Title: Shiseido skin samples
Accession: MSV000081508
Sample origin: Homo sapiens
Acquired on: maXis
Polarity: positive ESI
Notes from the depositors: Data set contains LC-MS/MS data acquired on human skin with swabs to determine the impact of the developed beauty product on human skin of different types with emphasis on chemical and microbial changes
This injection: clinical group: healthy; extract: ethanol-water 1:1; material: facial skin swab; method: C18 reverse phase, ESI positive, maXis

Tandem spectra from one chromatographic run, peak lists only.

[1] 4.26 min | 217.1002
153.0895:648 157.0833:629 165.0052:638 171.1324:814 175.9252:999 179.1041:731 199.9913:416

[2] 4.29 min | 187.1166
117.0540:109 148.0840:97 152.9465:81 170.1260:114 170.9598:161 187.1200:999

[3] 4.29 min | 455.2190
103.0743:106 133.0837:160 144.0768:87 147.1001:89 153.0892:117 156.0736:94 193.1223:112 207.0959:106 212.9180:137 281.1374:130 297.1676:87 306.9082:81 312.1782:98 329.8738:125 338.1245:94 339.3867:85 352.3282:98 365.1565:84 365.2020:106 411.0779:106 419.1840:119 419.9334:94 429.3396:87 431.1034:91 440.3528:84 453.1921:97 453.2600:157 455.2190:999

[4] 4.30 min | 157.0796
96.0649:442 133.9739:788 137.9679:999

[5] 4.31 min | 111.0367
79.0161:307 87.0031:250 88.0237:999 97.0275:574 99.0140:299 100.0326:941 103.0369:230

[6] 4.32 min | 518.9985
89.0571:635 103.0752:854 115.0859:285 133.0847:999 145.0822:241 165.1107:276 177.1105:547 190.1154:285 213.0209:238 219.1204:241 284.1453:235 293.0312:249 321.9221:255 347.1447:238 379.1220:266 437.2371:241 439.8319:334 448.0023:263 478.7673:257 498.4905:449 502.6840:301 503.2574:244 507.4866:624 507.9963:586 516.0328:394 517.2158:285 517.2982:361 519.0000:241

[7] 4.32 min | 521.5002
133.0845:482 175.9709:226 177.1083:645 202.0779:297 247.0883:297 251.0791:259 284.1829:291 321.8962:250 329.8687:256 339.9227:244 361.8547:342 385.4607:399 397.1479:253 407.9980:256 452.4801:285 469.2401:294 480.4953:380 485.2610:297 489.2315:265 498.4953:467 498.9956:300 505.7703:277 507.4997:999 507.6187:241 508.0226:452 508.5021:300 509.0179:363 518.5008:244

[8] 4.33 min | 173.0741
115.0048:78 127.0789:152 131.9538:23 144.9450:60 145.9520:146 152.0793:145 156.9714:143 173.0764:999

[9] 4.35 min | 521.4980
122.1033:248 129.0887:191 133.0847:271 165.0909:208 185.0701:197 206.1266:322 262.0805:285 319.9286:240 334.1154:223 358.2217:243 392.2304:191 400.1743:285 412.7633:217 443.8513:260 446.7549:223 451.9520:191 452.5004:271 460.8539:265 467.3169:274 487.2299:217 507.4994:999 507.9970:385 508.5306:408 509.9991:211 516.5119:237 518.9968:497 519.2570:300 519.3188:517

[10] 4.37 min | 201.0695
93.0834:999 116.9719:890 153.9422:988 184.9629:727 185.1580:369

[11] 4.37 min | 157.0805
83.0167:139 115.9669:152 116.9299:106 133.9823:100 143.0697:113 157.0822:999

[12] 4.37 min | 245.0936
186.0617:723 206.9103:999 240.9506:784

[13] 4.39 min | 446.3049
91.0566:57 103.0752:189 110.0723:144 133.0647:316 133.1022:66 153.0858:61 156.0765:999 172.0621:67 227.8937:68 231.1461:84 233.0038:62 247.0844:100 255.0468:59 295.3286:77 297.1359:106 301.1574:56 301.1743:57 314.8749:59 321.9882:57 372.7215:61 372.8140:70 379.2226:56 390.8575:71 421.1769:63 421.2400:77 426.1744:84 426.6530:57 436.8951:71

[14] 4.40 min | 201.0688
140.0819:999

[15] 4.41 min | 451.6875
95.0829:56 158.9967:95 189.1591:55 190.1643:57 196.9875:41 204.9992:93 217.1559:67 232.9965:125 235.1714:59 251.0074:35 263.1628:35 267.2110:34 275.0164:49 311.0249:89 325.0091:38 349.0139:54 367.0199:175 410.0326:36 431.1784:150 431.2692:51 431.6771:104 432.1839:59 435.3215:54 440.1871:999 440.6885:362 441.1880:147 441.6961:39 442.1820:50

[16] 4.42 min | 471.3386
89.0577:82 99.9849:78 103.0739:193 133.0856:186 135.1149:84 155.1071:78 162.0865:87 163.1052:76 177.1617:118 189.1609:142 201.1277:104 203.9240:98 219.0098:95 219.0636:155 233.1493:85 235.1676:85 236.1669:160 247.1614:113 282.1644:76 324.1484:96 347.0268:76 423.7987:107 431.1735:92 439.9383:90 440.1882:246 440.6898:179 441.9133:86 471.3440:999

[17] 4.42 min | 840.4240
197.1416:45 209.1022:38 263.1588:82 351.0936:37 353.9595:40 375.0572:36 384.2646:59 407.3293:74 453.3349:999 454.3301:149 471.3505:399 472.3469:93 472.3813:44 473.3412:49 631.1838:35 647.3830:126 648.3730:100 666.3732:58 666.8498:68 669.3550:58 705.7452:44 739.4726:42 754.3721:77 754.8690:89 755.3857:46 820.3275:37 823.4169:84 837.4556:38

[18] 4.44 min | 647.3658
103.0791:217 147.1041:193 173.0020:172 219.1024:322 257.0461:174 259.0894:284 259.9393:160 271.1295:167 342.2409:265 347.1654:293 358.3083:169 380.7930:169 397.2686:160 435.2346:191 453.3344:999 454.3458:193 455.3418:145 481.9618:186 520.1501:305 533.2360:267 545.2469:181 567.3861:160 600.7495:315 610.8679:229 624.1821:188 630.8145:210 645.7311:153 647.3752:930

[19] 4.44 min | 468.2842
103.0723:999 117.0938:471 133.0869:820 146.0928:377 147.0983:467 162.1214:424 165.0977:377 202.9568:721 205.1395:382 217.1653:448 221.1388:438 235.1638:363 239.0963:434 246.1512:471 297.1856:514 317.0898:495 326.6545:570 363.6825:452 363.8628:457 371.2366:372 375.8176:368 428.2354:358 429.9088:377 441.2401:523 448.8551:467 463.2406:504 464.1850:382 466.2452:415

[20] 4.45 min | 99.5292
79.0172:177 88.0228:999 89.5809:96 90.5261:200 99.5303:464

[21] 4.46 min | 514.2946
117.0947:70 131.0752:98 133.0862:246 134.0895:68 147.1000:272 161.1158:79 169.1118:103 180.1392:73 202.1069:66 217.1371:99 224.1323:79 249.0780:66 255.1952:72 257.1065:67 271.9311:74 313.1945:85 317.8095:81 333.1970:93 371.0089:84 400.2576:88 421.2337:67 456.0613:80 487.2769:117 511.2895:189 511.3281:130 511.7883:192 512.3287:117 514.3007:999

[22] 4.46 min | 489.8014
81.0667:448 87.0465:453 91.0742:487 103.0731:822 107.0674:413 117.0875:758 127.0677:448 129.0917:418 135.0994:463 147.1054:428 162.1183:999 178.1168:384 191.1230:684 221.0710:674 221.1335:428 223.1560:576 225.1277:413 229.0704:473 246.1423:364 264.1451:443 269.0843:389 304.2203:379 361.1818:399 373.3034:468 378.8374:492 395.0670:404 449.4780:482 456.2761:787

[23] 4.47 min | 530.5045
103.0729:999 117.0905:776 131.1039:528 133.0878:947 147.1009:519 153.0993:652 189.0253:395 238.1617:366 238.9555:428 253.1597:400 279.1836:638 320.9548:609 347.1800:376 377.4673:471 385.2623:342 394.2199:442 408.2916:347 416.9870:461 430.7749:357 435.8367:380 436.9958:495 480.5229:719 480.7449:376 492.8923:371 497.8500:414 507.4907:523 516.9742:352 524.8141:342

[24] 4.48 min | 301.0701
171.0592:999 197.0475:685 203.0871:777 215.8881:537 263.9102:610 281.9004:731 283.1691:907 290.9099:934 291.2028:842 294.9045:879 298.9585:287 299.2495:685

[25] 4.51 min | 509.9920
103.0768:189 111.0029:193 113.0595:151 131.0689:211 147.1033:416 188.9900:251 256.0256:159 268.9978:147 270.9249:211 285.2194:147 339.2174:163 341.0983:165 351.2567:151 355.2715:139 373.2349:161 376.0656:183 383.1631:181 397.2557:163 446.3516:187 451.4811:153 454.9244:147 474.9454:217 489.4797:177 498.4879:700 498.9830:292 507.4951:999 508.0174:267 508.1592:211

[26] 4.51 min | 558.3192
89.0589:372 103.0758:999 133.0864:673 147.1012:948 161.1162:362 177.1091:469 201.0803:392 202.1065:367 209.1322:505 216.1251:454 251.0684:403 267.1762:413 297.1793:520 305.0953:494 342.0912:398 368.1939:423 377.7474:382 382.7961:494 399.1312:347 431.4731:387 441.8257:433 498.7568:418 501.1876:398 509.2968:418 529.2167:372 531.6296:443 543.9760:520 555.3343:382

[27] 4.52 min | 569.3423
89.0627:567 103.0740:642 103.0884:244 104.0775:270 133.0853:359 147.1015:999 161.1180:412 161.1516:311 173.1091:261 177.1109:323 214.0047:326 221.1307:264 223.1504:250 235.1486:278 267.0914:295 268.1514:452 280.9229:300 294.8370:401 309.1534:255 334.8716:233 389.2063:250 456.0640:328 458.8177:289 488.8160:247 514.7749:233 528.4731:351 535.3229:244 566.3371:298

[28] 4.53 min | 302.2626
95.0653:33 95.0821:67 109.1129:92 165.1627:39 184.1745:32 198.0635:45 206.1011:54 228.8758:31 231.9485:69 236.2350:268 246.2205:95 248.2335:62 249.2523:29 260.0768:41 263.0718:39 264.1046:66 266.2486:999 266.3080:74 267.2464:195 268.2613:39 269.7639:65 271.9255:41 282.2152:33 283.1747:66 284.1757:31 284.2552:211 285.1143:44 286.2685:71

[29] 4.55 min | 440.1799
103.0733:967 110.1059:737 175.1511:417 177.0037:540 183.1357:695 192.1833:524 213.1086:999 217.0967:588 226.1323:513 232.9991:700 235.1687:684 251.0048:791 258.1096:417 261.0983:443 268.9933:459 273.8701:561 288.9867:727 293.0152:433 296.3512:545 310.9097:572 345.0929:470 345.6666:427 357.2396:518 367.0176:625 406.8359:801 408.3484:497 409.2439:438 431.1852:892

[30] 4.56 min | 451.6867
103.0793:193 121.1183:132 129.0674:116 133.0674:116 137.1336:121 147.0981:198 180.0992:214 186.9950:208 234.0644:120 240.9934:113 249.3061:118 251.0050:143 267.0185:118 275.0004:128 299.1107:117 333.8510:115 336.8947:127 367.0191:507 375.7199:136 379.9934:175 381.9898:164 394.9553:133 419.1932:121 427.8318:130 431.1841:274 440.1830:999 440.6873:230 441.1922:131

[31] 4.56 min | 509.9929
174.1413:221 227.1315:242 228.9070:215 258.0366:212 259.0968:221 259.9275:212 268.0413:245 277.1530:260 341.9352:501 363.2115:227 379.2937:215 395.4756:236 404.4859:248 408.2817:209 411.2577:248 433.7126:262 442.8651:292 451.1629:260 454.9214:262 456.0746:215 476.3051:292 489.2874:230 493.9178:227 498.5018:337 498.9968:325 507.4976:999 507.8176:307 508.2787:212

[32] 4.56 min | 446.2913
103.0751:291 129.0648:196 133.0904:128 135.1053:221 186.9688:138 227.1505:131 232.1792:243 247.1429:131 258.1142:199 271.9177:144 272.9298:235 281.9206:176 292.8312:181 356.6624:126 375.1236:149 382.7878:180 384.3576:183 387.1728:128 390.8389:300 399.3452:156 400.3152:291 404.8861:253 413.8305:232 426.2440:167 428.8431:131 430.3036:167 444.7859:208 446.2974:999

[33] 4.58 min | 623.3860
89.0566:207 103.0871:160 125.0935:136 133.0819:136 194.9094:133 197.1018:131 237.0914:133 241.1124:156 265.1733:131 275.8492:150 325.1671:178 361.1037:119 364.9786:202 373.9595:133 427.8310:153 458.8294:143 462.3092:114 476.0111:151 507.7902:143 523.0386:133 536.9593:117 582.2236:126 590.1635:139 620.4056:153 620.6882:172 621.3438:139 621.3820:216 623.3937:999

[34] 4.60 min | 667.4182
89.0568:190 129.0520:160 147.1011:230 167.1013:155 197.1027:143 246.0881:153 251.0812:230 353.0186:150 365.2411:226 383.1790:155 396.0481:155 458.4844:209 482.2863:176 486.9515:273 491.2939:174 501.3303:155 517.3133:153 524.3090:186 550.6197:207 567.7855:165 597.2520:226 630.8875:235 632.3047:287 632.8763:176 652.6481:327 658.3698:167 665.9009:176 667.4195:999

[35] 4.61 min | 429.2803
99.0436:214 103.0723:999 114.0554:306 131.1005:198 133.0857:485 147.1021:403 161.1284:282 171.1336:192 177.1114:461 205.1367:369 209.1344:198 222.1353:235 231.1368:295 235.1271:192 239.1029:237 281.2062:219 282.1696:229 321.2293:417 334.3259:237 335.1828:192 339.1941:227 342.9670:261 356.1745:235 370.8106:227 381.3630:221 399.6707:319 422.8895:211 427.2518:356

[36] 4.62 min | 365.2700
126.0521:167 131.0794:42 155.0685:43 156.0766:65 163.1077:36 188.1413:30 217.1429:52 235.1300:27 240.1617:23 240.2297:57 241.2327:33 251.1185:38 262.2129:119 262.2435:33 263.2146:38 266.9427:26 270.9434:49 295.2312:45 299.1200:20 300.1560:50 306.1332:41 307.2683:180 308.2807:37 308.9030:12 324.9092:29 345.1879:26 349.1581:43 365.2751:999

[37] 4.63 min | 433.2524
191.1302:113 199.0935:195 202.0942:102 212.9163:155 216.1161:222 224.1386:174 234.0741:134 245.1826:101 311.0180:114 314.1704:126 321.1197:123 321.2012:134 325.2042:131 331.2620:212 332.8537:125 349.7916:110 351.1248:132 352.2333:131 353.1572:158 356.1157:116 365.2803:158 372.9464:144 399.2418:104 410.2172:123 411.4567:155 431.2567:173 431.3171:149 433.2541:999

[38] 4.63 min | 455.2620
87.0540:500 103.0773:999 117.1259:409 147.1024:421 151.0878:586 167.1071:388 177.1162:334 195.1120:380 199.0999:330 209.1600:413 219.1575:310 234.9484:429 245.1379:343 253.1456:314 264.0858:376 266.1995:339 284.1830:334 297.1891:413 319.2102:305 350.7805:301 409.8533:404 410.1348:384 424.8422:425 447.0330:363 448.3014:384 452.2646:640 452.7677:541 452.7981:359

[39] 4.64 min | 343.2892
183.1739:11 240.2308:999 241.2343:151 242.2357:14 343.2939:172

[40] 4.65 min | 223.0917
149.0220:999 150.0236:27 159.0067:25 165.0987:39 170.9627:20 172.9699:40 177.0544:753 177.0848:25 178.0556:171 189.1593:11 193.9609:38

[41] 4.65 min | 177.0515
136.0717:133 136.0883:141 149.0220:999 158.9710:104 159.0674:74 167.0332:97 168.0431:108 177.0504:298

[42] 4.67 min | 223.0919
99.9817:66 115.9525:53 149.0221:550 150.0262:106 151.0247:36 167.0511:36 175.0391:62 177.0527:999 177.1608:17 178.0638:135 184.9376:53 206.9830:46 223.0939:72

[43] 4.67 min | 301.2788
122.0930:18 149.0560:21 183.1660:13 190.0936:16 191.0465:17 192.0031:13 194.0209:17 240.2302:999 241.0257:18 241.2337:203 242.2339:18 242.9536:12 243.0411:11 255.0015:10 262.1397:28 269.8936:21 283.1794:57 284.1772:21 284.8039:13 299.2907:13

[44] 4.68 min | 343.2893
213.0069:26 227.0636:66 227.8907:129 240.2312:999 241.2315:428 241.8279:13 242.2255:13 246.0492:19 296.0722:27 307.1895:42 308.9190:58 318.2675:17 318.9235:55 320.1891:47 340.2421:19 341.2952:91

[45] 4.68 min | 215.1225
93.0771:32 95.0856:127 104.0442:103 105.0530:999 105.0736:139 106.0566:107 131.9297:86 153.0979:32 190.9773:81 193.1117:47 193.9407:147 215.1205:185

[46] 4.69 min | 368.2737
109.1021:43 119.1040:19 147.1146:20 161.0255:21 171.0821:18 177.1576:21 198.1207:22 212.1365:19 214.1476:41 247.8735:21 264.2337:20 268.0908:25 308.9089:22 309.1647:18 322.2333:24 328.2266:18 344.1313:22 350.0311:18 350.1866:22 350.2679:566 351.1215:19 351.2725:132 351.3266:34 352.2700:33 355.6643:27 357.3980:17 366.1844:26 368.2766:999

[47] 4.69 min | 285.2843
159.1178:48 183.1637:95 216.1192:31 218.9369:65 223.1644:78 225.0017:95 230.8719:53 230.9341:86 240.2305:999 240.9071:63 241.2355:104 242.2337:55 259.0658:68 261.0264:45

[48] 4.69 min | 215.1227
105.0522:999 135.9364:359 137.1320:453 178.1658:323 197.1856:333 199.1732:338 215.1228:510

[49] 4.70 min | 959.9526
107.0868:701 190.0665:942 201.1265:660 264.9459:628 290.2675:532 323.0826:653 353.1417:491 388.2227:467 429.1654:540 461.0895:435 461.7557:532 579.7138:636 604.7607:886 608.1614:684 631.1341:507 646.4351:604 662.6759:580 716.1429:830 722.2971:693 739.9818:443 747.4247:516 760.8602:443 846.4196:854 876.9865:507 926.9381:548 952.7415:999 956.2756:846 957.9865:910

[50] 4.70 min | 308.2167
123.1193:309 131.0864:185 132.9874:204 187.1489:240 202.0630:276 248.0337:47 254.8751:166 264.2285:248 269.9166:119 299.9090:309 306.1544:226 306.2159:146 308.2187:999

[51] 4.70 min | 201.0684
131.9142:79 134.9816:122 141.9563:66 201.0723:999
